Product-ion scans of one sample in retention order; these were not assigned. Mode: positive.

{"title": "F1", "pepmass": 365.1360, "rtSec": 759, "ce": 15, "mz": [100.0699, 123.0729, 183.0104, 282.8746, 345.8960, 357.1913], "height": [209, 165, 209, 999, 154, 165]}

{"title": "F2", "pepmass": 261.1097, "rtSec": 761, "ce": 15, "mz": [108.0749, 108.9217, 117.1176, 117.9208, 128.9532, 131.0023, 139.9120, 145.0349, 158.0921, 162.1274, 164.0966, 168.8006, 172.9104, 192.1722, 193.9546, 202.9815, 209.8168, 210.1482, 210.8032, 216.8876, 217.9575, 229.8372, 231.1646, 233.8738, 235.2597, 246.1845, 246.2215, 247.9077], "height": [392, 409, 374, 498, 589, 356, 375, 423, 387, 999, 464, 606, 803, 785, 410, 464, 535, 874, 357, 428, 392, 428, 410, 482, 589, 464, 606, 357]}

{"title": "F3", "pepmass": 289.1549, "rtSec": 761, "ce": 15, "mz": [118.0647, 138.0395, 165.1182, 166.1624, 172.0486, 176.1564, 184.9039, 185.0672, 209.8191, 215.0639, 240.9024, 244.1449, 247.0344, 266.0723], "height": [404, 404, 547, 999, 856, 761, 500, 571, 476, 476, 571, 714, 666, 475]}

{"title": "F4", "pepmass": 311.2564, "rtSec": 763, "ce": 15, "mz": [109.0654, 210.0969, 213.9006, 226.1512, 271.1660, 300.1845], "height": [512, 999, 845, 640, 743, 487]}

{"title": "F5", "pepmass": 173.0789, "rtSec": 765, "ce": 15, "mz": [100.0694, 103.9047, 106.0646, 108.8529, 109.9438, 109.9966, 117.9612, 119.9267, 119.9561, 129.9389, 131.0774, 131.0862, 136.0353, 137.8396, 145.0843, 146.0830, 147.8569, 149.9103, 153.9687, 157.0886, 158.0965, 165.2083, 166.2040, 168.0247], "height": [348, 348, 586, 434, 956, 717, 478, 478, 630, 478, 477, 869, 652, 348, 434, 391, 652, 693, 348, 413, 999, 413, 326, 369]}

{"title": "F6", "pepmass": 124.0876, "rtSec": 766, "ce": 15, "mz": [107.0647, 124.0883], "height": [263, 999]}

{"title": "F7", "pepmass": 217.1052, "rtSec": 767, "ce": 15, "mz": [146.0222, 146.0956, 148.0903, 159.0913], "height": [666, 666, 999, 945]}

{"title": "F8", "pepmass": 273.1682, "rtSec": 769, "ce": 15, "mz": [103.0735, 117.0359, 121.1201, 131.9597, 132.0802, 149.8498, 151.9509, 158.0991, 165.2165, 168.8384, 170.8954, 174.1172, 175.1922, 177.1410, 201.0456, 211.8936, 212.0753, 225.7458, 227.1127, 232.0726, 237.2850, 240.1423, 250.8254, 254.2498, 255.7714, 256.9193, 264.1437, 273.1677], "height": [192, 201, 192, 338, 183, 310, 329, 183, 457, 228, 256, 466, 301, 365, 438, 520, 210, 237, 265, 347, 247, 301, 201, 210, 201, 210, 228, 999]}

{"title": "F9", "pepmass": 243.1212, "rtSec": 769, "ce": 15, "mz": [104.0506, 112.9571, 116.0492, 122.8877, 123.0908, 124.0881, 135.0830, 161.0685, 162.1061, 184.9814, 200.1003, 205.1233, 227.1043, 234.0913], "height": [810, 447, 540, 540, 557, 999, 540, 918, 486, 486, 864, 459, 567, 459]}

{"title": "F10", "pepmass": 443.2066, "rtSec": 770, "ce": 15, "mz": [107.9664, 112.8964, 184.0256, 184.8893, 222.9110, 318.1580, 320.2282, 323.2550, 324.1318, 345.2920, 375.7536, 384.3232, 434.8445, 436.9106, 443.2056], "height": [78, 105, 123, 105, 174, 133, 265, 96, 73, 110, 96, 78, 91, 73, 999]}

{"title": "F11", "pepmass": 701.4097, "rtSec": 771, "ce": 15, "mz": [158.9683, 161.0147, 242.8491, 285.8101, 311.0874, 320.9151, 321.3420, 356.1272, 401.6801, 443.2065, 453.2331, 479.9744, 483.8216, 501.6749, 506.2673, 509.7586, 522.1031, 528.0954, 542.0202, 644.8683, 655.3877, 659.8818, 660.3071, 661.5633, 701.4019], "height": [326, 326, 391, 304, 413, 304, 304, 413, 652, 434, 999, 348, 413, 695, 565, 348, 348, 630, 847, 586, 847, 369, 413, 673, 869]}

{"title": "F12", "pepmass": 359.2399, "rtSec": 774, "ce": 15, "mz": [107.9028, 110.0630, 119.0890, 152.1624, 155.8688, 159.1616, 169.1252, 173.0217, 181.7799, 181.9353, 213.7607, 238.9785, 241.9646, 242.0153, 279.0210, 285.2661, 287.3473, 290.8851, 303.1634, 309.8026, 323.1408, 335.8234, 338.9206, 342.1287, 345.0926, 347.8704, 351.2592, 359.2393], "height": [63, 47, 47, 63, 47, 43, 75, 81, 75, 52, 50, 52, 63, 54, 88, 54, 52, 45, 47, 45, 50, 65, 45, 61, 74, 54, 102, 999]}

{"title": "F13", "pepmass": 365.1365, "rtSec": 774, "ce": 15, "mz": [113.0867, 134.0605, 163.9839, 171.0056, 188.8946, 189.8975, 198.8336, 257.8659, 261.9231, 265.1451, 273.9135, 281.0873, 296.1429, 298.8108, 304.2217, 324.9801, 344.7666, 353.8713, 358.1824, 365.1408], "height": [263, 315, 596, 298, 333, 333, 329, 245, 596, 263, 999, 386, 579, 508, 438, 280, 631, 263, 438, 754]}

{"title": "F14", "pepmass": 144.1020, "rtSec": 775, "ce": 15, "mz": [117.7310], "height": [999]}

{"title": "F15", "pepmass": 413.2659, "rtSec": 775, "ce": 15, "mz": [152.0317, 154.9682, 195.9205, 204.1462, 211.0302, 300.3579, 339.2152, 340.8189, 355.3028, 369.2597, 371.1611, 382.6982, 396.3552], "height": [819, 583, 666, 583, 791, 583, 791, 999, 832, 666, 708, 916, 708]}

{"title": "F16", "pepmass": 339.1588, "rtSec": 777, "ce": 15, "mz": [112.9965, 137.1081, 148.8259, 159.1285, 162.0034, 168.9054, 173.1933, 173.9786, 175.8335, 198.2393, 214.8702, 226.8622, 240.1320, 244.8875, 245.0918, 251.2838, 260.0285, 263.7550, 268.8781, 273.8432, 282.8903, 291.7952, 295.1275, 301.7326, 305.9098, 323.2351, 324.2641, 337.3857], "height": [373, 313, 418, 432, 760, 999, 343, 552, 552, 418, 522, 403, 507, 611, 432, 895, 418, 313, 328, 432, 477, 328, 432, 418, 328, 358, 745, 597]}

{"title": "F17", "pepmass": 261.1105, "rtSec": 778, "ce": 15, "mz": [119.0484, 123.0835, 128.9541, 135.0988, 149.0591, 170.0970, 171.1021, 205.1466, 214.0181, 221.1025, 232.2707, 243.1115], "height": [486, 675, 430, 646, 621, 756, 999, 594, 648, 756, 621, 459]}

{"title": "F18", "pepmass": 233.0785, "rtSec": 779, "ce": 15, "mz": [109.0642, 126.1035, 130.0644, 148.0766, 148.0841, 148.1476, 159.8600, 160.1102, 160.1156, 161.1129, 184.1620, 192.1236, 193.1489], "height": [999, 443, 416, 416, 749, 416, 389, 653, 680, 638, 555, 860, 638]}

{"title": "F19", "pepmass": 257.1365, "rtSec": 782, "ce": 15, "mz": [135.0903, 159.0561, 160.1129, 167.0737, 171.0886, 177.1023, 177.1423, 187.1193, 200.1528], "height": [599, 599, 539, 828, 650, 457, 885, 771, 999]}

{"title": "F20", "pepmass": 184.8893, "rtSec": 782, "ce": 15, "mz": [119.0342, 142.1215, 144.0826, 149.0703, 157.0883, 171.0914], "height": [435, 226, 274, 516, 387, 999]}

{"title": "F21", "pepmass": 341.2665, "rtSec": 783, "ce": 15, "mz": [158.9623, 230.0724, 242.1268, 302.1362, 341.2684], "height": [411, 450, 411, 431, 999]}

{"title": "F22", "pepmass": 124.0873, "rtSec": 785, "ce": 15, "mz": [120.1384, 124.0845], "height": [999, 932]}

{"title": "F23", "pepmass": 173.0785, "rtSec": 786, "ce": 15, "mz": [107.0481, 116.0498, 117.0594, 132.0789, 136.0981, 143.0754, 144.0843, 156.0824, 159.0667, 160.0891, 160.1111], "height": [289, 258, 242, 290, 628, 999, 258, 596, 354, 306, 467]}

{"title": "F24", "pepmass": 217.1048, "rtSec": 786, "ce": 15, "mz": [105.0720, 123.0932, 126.9374, 133.0906, 134.0725, 143.0702, 148.0857, 159.0831, 162.1019, 174.1040, 174.1293, 175.0852, 179.0222, 210.0100], "height": [778, 454, 575, 424, 605, 999, 878, 545, 878, 605, 503, 575, 454, 507]}

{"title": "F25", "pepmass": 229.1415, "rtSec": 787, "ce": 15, "mz": [115.0549, 144.0831, 146.0936, 158.0936, 162.0769, 171.0099, 172.0848, 174.0860, 174.1295, 176.1173, 189.1152, 196.0897, 200.0899, 229.1387], "height": [595, 999, 311, 311, 621, 511, 799, 466, 444, 333, 466, 355, 444, 400]}

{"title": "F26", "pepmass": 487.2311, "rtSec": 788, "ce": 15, "mz": [129.9763, 184.8876, 194.2066, 210.1145, 224.0330, 282.2996, 286.9770, 312.6673, 314.0208, 323.8994, 326.6831, 326.9238, 336.2076, 340.0739, 348.8107, 358.1212, 367.2868, 370.8512, 376.2108, 383.2812, 410.4270, 421.3966, 428.1955, 437.2954, 449.3787, 457.4231, 474.4084, 487.2295], "height": [153, 169, 130, 159, 130, 139, 103, 116, 103, 106, 156, 116, 113, 143, 166, 113, 199, 226, 120, 110, 136, 130, 120, 146, 123, 110, 193, 999]}

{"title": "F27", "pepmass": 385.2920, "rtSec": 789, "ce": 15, "mz": [145.8995, 146.9213, 172.9561, 172.9980, 215.0858, 227.7733, 261.1469, 285.9838, 287.1381, 312.9067, 327.1235, 328.8798, 345.2350, 346.6872, 368.3259, 385.2905], "height": [252, 191, 161, 292, 181, 584, 191, 362, 141, 231, 221, 211, 191, 201, 312, 999]}

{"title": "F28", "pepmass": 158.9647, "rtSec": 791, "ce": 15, "mz": [115.0571, 144.0783, 147.0765], "height": [999, 916, 999]}

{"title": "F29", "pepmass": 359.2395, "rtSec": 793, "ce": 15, "mz": [101.8509, 114.9329, 115.9815, 118.1236, 119.1294, 124.1525, 129.9137, 131.9143, 176.2206, 183.8149, 187.9850, 215.7849, 233.9316, 234.7670, 245.7283, 270.3277, 279.8269, 308.2475, 313.2000, 324.0921, 336.8047, 338.7729, 340.8276, 345.9751, 346.2316, 351.7184, 354.7779, 359.2394], "height": [80, 57, 59, 80, 61, 54, 83, 70, 54, 78, 89, 63, 61, 74, 68, 70, 59, 59, 55, 61, 59, 65, 91, 59, 57, 57, 59, 999]}

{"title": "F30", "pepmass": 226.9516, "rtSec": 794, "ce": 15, "mz": [117.0466, 121.0759, 133.0650, 134.0945, 147.0910, 148.0863, 148.0901, 149.0697, 149.0888, 150.8526, 161.1099, 169.0619, 173.0949, 187.0326, 188.0850, 188.1245, 197.1183, 204.1804, 209.9560, 213.1095, 213.1156, 213.2038], "height": [370, 571, 374, 615, 307, 999, 872, 307, 329, 593, 681, 615, 417, 527, 439, 395, 439, 307, 656, 384, 758, 374]}

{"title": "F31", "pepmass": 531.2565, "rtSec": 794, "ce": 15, "mz": [107.9666, 148.9377, 158.9660, 175.0416, 184.8879, 185.8919, 200.8676, 242.1818, 242.8409, 243.9406, 286.9286, 304.8561, 332.8974, 363.2512, 365.3828, 372.0890, 393.8578, 407.2673, 408.2649, 411.3062, 411.3196, 451.2996, 452.3043, 488.3305, 489.7386, 505.2560, 510.2517, 531.2551], "height": [24, 23, 66, 30, 57, 25, 27, 23, 25, 29, 23, 26, 25, 19, 18, 26, 31, 25, 19, 180, 33, 101, 25, 38, 20, 24, 25, 999]}

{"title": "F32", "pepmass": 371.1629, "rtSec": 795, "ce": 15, "mz": [148.0903, 165.9237, 215.1608, 232.1055, 239.0607, 241.1048, 247.0905, 250.9673, 252.1184, 276.1804, 313.2290, 317.0622, 324.8261, 326.3726, 331.1864, 350.7075, 371.1624], "height": [348, 212, 212, 288, 227, 361, 620, 363, 748, 409, 333, 212, 590, 257, 318, 318, 999]}

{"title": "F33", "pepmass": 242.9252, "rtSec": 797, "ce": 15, "mz": [100.1022, 102.9727, 112.0393, 116.9634, 118.9178, 122.0692, 123.0786, 129.9786, 133.0792, 137.9717, 140.0977, 149.8553, 162.9026, 163.0936, 169.8300, 171.2046, 174.8686, 175.1716, 177.1094, 180.2153, 181.2166, 184.1351, 187.2283, 191.8902, 202.7791, 205.1186, 222.0483, 236.9722], "height": [376, 435, 411, 294, 294, 376, 341, 494, 341, 306, 329, 306, 694, 423, 447, 317, 999, 388, 341, 294, 294, 400, 388, 505, 435, 529, 564, 388]}

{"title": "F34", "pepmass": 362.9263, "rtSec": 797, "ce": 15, "mz": [135.0936, 146.0976, 172.0861, 182.9399, 184.8927, 215.1175, 230.0956, 230.1370, 248.1980, 259.0889, 275.1838, 277.1510, 319.1534, 321.1370, 335.9084, 344.2921], "height": [864, 513, 432, 405, 432, 594, 483, 594, 405, 837, 567, 432, 513, 432, 999, 432]}

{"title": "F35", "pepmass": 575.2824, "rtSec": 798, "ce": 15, "mz": [107.0078, 158.9617, 216.9228, 220.1457, 265.0998, 266.1042, 286.9462, 319.2347, 323.2537, 347.7529, 363.2469, 367.2903, 383.2553, 406.0259, 407.2672, 416.7611, 435.2816, 453.3009, 455.3304, 456.3355, 457.3405, 471.3306, 495.3221, 495.3314, 496.3279, 515.4199, 550.2913, 575.2834], "height": [14, 11, 15, 11, 10, 14, 18, 19, 14, 16, 10, 10, 10, 10, 12, 10, 10, 14, 60, 46, 14, 11, 15, 33, 26, 10, 12, 999]}

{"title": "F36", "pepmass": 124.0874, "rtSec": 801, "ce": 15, "mz": [101.0980, 103.0776, 105.8766, 106.0753, 106.1190, 112.0580, 112.1218, 112.8655, 113.8718, 115.8954, 115.9659, 115.9920, 116.8383, 117.0751, 118.0560, 120.0015, 121.8846, 124.0891], "height": [220, 194, 194, 208, 444, 236, 278, 208, 278, 333, 541, 305, 264, 222, 999, 319, 444, 333]}

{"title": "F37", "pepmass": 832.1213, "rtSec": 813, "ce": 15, "mz": [130.1407, 130.1730, 140.1799, 155.8060, 214.1249, 234.8911, 240.1692, 346.7727, 357.7572, 409.7017, 454.2524, 460.8828, 461.9583, 573.0284, 586.6550, 596.9391, 597.0667, 613.7485, 624.1894, 656.8755, 668.3936, 700.4278, 723.6677, 727.2842, 775.1676, 776.0624, 783.5113, 785.0320], "height": [192, 301, 180, 180, 719, 230, 217, 247, 213, 230, 196, 180, 263, 222, 182, 209, 209, 192, 201, 176, 192, 217, 226, 247, 180, 242, 878, 999]}

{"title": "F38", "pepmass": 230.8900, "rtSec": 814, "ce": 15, "mz": [116.9470, 129.0336, 130.9971, 132.9031, 133.9024, 134.8930, 148.9234, 149.9099, 150.9164, 150.9369, 150.9497, 152.9020, 152.9303, 158.9232, 168.9256, 173.9360, 174.8799, 191.9418, 201.8678], "height": [275, 535, 217, 478, 999, 232, 348, 782, 825, 405, 348, 232, 536, 348, 376, 304, 287, 550, 275]}

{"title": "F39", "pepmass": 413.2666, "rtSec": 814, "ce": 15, "mz": [103.9708, 110.9783, 111.0023, 156.8907, 160.9214, 196.9473, 198.8782, 202.8527, 203.8275, 205.8624, 208.8997, 210.8433, 232.8323, 236.0723, 246.8649, 246.8882, 248.8274, 249.8342, 263.3193, 267.7988, 290.8925, 296.2736, 297.8532, 298.8280, 300.3750, 359.8687, 378.2280, 413.2695], "height": [150, 999, 212, 165, 204, 275, 181, 165, 268, 173, 142, 260, 197, 299, 150, 189, 425, 543, 173, 291, 173, 150, 181, 370, 228, 252, 150, 529]}

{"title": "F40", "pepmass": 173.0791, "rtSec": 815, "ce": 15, "mz": [114.8767, 118.0664, 120.0808, 130.0659, 144.0827], "height": [596, 999, 412, 651, 604]}

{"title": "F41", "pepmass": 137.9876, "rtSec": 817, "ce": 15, "mz": [101.9700, 103.8990, 106.9622, 116.1037, 120.1287, 129.8790, 131.0155], "height": [399, 999, 596, 736, 415, 290, 631]}

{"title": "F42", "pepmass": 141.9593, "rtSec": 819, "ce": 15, "mz": [104.0082], "height": [999]}

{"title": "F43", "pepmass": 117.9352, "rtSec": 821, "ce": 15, "mz": [101.0661, 111.9604, 113.1553, 114.1144], "height": [110, 232, 192, 999]}

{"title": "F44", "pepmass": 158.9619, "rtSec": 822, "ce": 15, "mz": [101.7814, 103.0099, 103.9905], "height": [229, 999, 322]}

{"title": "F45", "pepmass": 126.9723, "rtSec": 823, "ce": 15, "mz": [127.1340], "height": [999]}

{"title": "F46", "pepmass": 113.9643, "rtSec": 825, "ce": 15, "mz": [105.6058, 106.6652, 111.7186], "height": [736, 841, 999]}

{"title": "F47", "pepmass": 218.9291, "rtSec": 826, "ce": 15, "mz": [102.9257, 118.9197, 120.9542, 131.9612, 132.8978, 132.9683, 133.9100, 136.9318, 138.9612, 140.9601, 142.9308, 147.0825, 151.9213, 176.8973, 203.9329], "height": [396, 531, 699, 383, 319, 723, 999, 889, 340, 404, 638, 468, 468, 510, 446]}

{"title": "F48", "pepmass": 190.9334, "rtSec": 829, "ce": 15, "mz": [106.9531, 107.0489, 111.9714, 113.9090, 121.0519, 121.9514, 130.8548, 130.9073, 132.8979, 132.9026, 133.9130, 135.0454, 135.0977, 150.9141, 153.9427, 154.8662, 156.1266, 156.8375, 160.9681, 161.9018, 162.8154, 184.8951, 188.1992], "height": [241, 362, 413, 309, 396, 758, 338, 362, 223, 419, 482, 413, 293, 999, 391, 310, 396, 276, 551, 327, 327, 344, 482]}

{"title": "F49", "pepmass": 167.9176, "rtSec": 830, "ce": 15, "mz": [104.9012, 112.9570, 113.8669, 129.8690, 130.9607, 150.9555], "height": [152, 999, 208, 190, 107, 90]}

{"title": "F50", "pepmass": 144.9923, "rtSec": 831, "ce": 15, "mz": [119.5986], "height": [999]}

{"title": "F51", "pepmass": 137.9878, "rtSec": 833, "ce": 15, "mz": [100.9595, 105.0585, 109.0933, 114.9704, 128.8689, 128.9738, 131.8894], "height": [697, 320, 886, 452, 396, 999, 370]}

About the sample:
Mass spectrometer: Waters SYNAPT G2-S
